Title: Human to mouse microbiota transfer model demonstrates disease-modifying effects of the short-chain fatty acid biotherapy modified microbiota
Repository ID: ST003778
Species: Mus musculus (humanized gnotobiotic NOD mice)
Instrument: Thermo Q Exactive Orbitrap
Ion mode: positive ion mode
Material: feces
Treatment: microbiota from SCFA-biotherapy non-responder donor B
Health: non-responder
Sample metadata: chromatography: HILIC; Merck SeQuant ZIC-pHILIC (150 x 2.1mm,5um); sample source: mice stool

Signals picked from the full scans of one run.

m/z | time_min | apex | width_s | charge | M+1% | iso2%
274.1883 | 13.23 | 3.1e6 | 19 | - | - | -
286.1767 | 13.23 | 1.8e6 | 18 | - | - | -
180.0774 | 13.23 | 1.3e6 | 11 | - | - | -
280.2125 | 13.23 | 1.1e6 | 20 | - | - | -
334.1620 | 13.23 | 1.1e6 | 11 | - | - | -
291.1388 | 13.25 | 1.3e6 | 17 | - | - | -
246.0611 | 13.25 | 1.1e6 | 14 | - | - | -
216.0874 | 13.26 | 4.1e6 | 48 | - | - | -
239.1508 | 13.26 | 1.7e6 | 12 | - | - | -
194.1030 | 13.28 | 2.7e6 | 26 | - | - | -
408.1175 | 13.28 | 1.8e6 | 21 | - | - | -
177.0956 | 13.29 | 5.5e6 | 18 | - | - | -
362.1440 | 13.29 | 3.9e6 | 23 | - | - | -
190.1192 | 13.29 | 3.5e6 | 16 | - | - | -
301.1034 | 13.29 | 2.8e6 | 26 | - | - | -
262.0924 | 13.29 | 1.5e6 | 27 | - | - | -
336.1293 | 13.31 | 1.6e6 | 17 | - | - | -
374.2399 | 13.32 | 3.4e6 | 20 | - | - | -
348.1267 | 13.32 | 1.2e6 | 34 | - | - | -
290.1503 | 13.32 | 1.2e6 | 16 | - | - | -
357.1414 | 13.34 | 2.8e6 | 55 | - | - | -
197.0904 | 13.34 | 2.3e6 | 23 | - | - | -
332.0957 | 13.34 | 1.8e6 | 19 | - | - | -
285.1571 | 13.34 | 1.4e6 | 20 | - | - | -
400.5750 | 13.34 | 1.2e6 | 28 | - | - | -
310.1144 | 13.35 | 4.3e6 | 24 | - | - | -
380.1817 | 13.35 | 3.2e6 | 24 | 1 | 35 | -
246.1818 | 13.35 | 3.1e6 | 16 | - | - | -
256.0933 | 13.35 | 2.8e6 | 25 | - | - | -
340.1873 | 13.35 | 1.2e6 | 23 | - | - | -
217.1552 | 13.37 | 1.4e6 | 25 | - | - | -
428.1420 | 13.38 | 3.2e6 | 20 | 1 | 25 | -
253.1552 | 13.38 | 1.9e6 | 17 | - | - | -
192.1237 | 13.40 | 4.9e6 | 23 | - | - | -
267.1348 | 13.40 | 4.8e6 | 19 | - | - | -
464.2536 | 13.40 | 2.8e6 | 29 | 1 | 38 | -
338.1426 | 13.40 | 2.1e6 | 19 | - | - | -
318.0814 | 13.40 | 1.7e6 | 14 | - | - | -
246.1342 | 13.40 | 1.1e6 | 25 | - | - | -
451.1928 | 13.40 | 1.1e6 | 45 | - | - | -
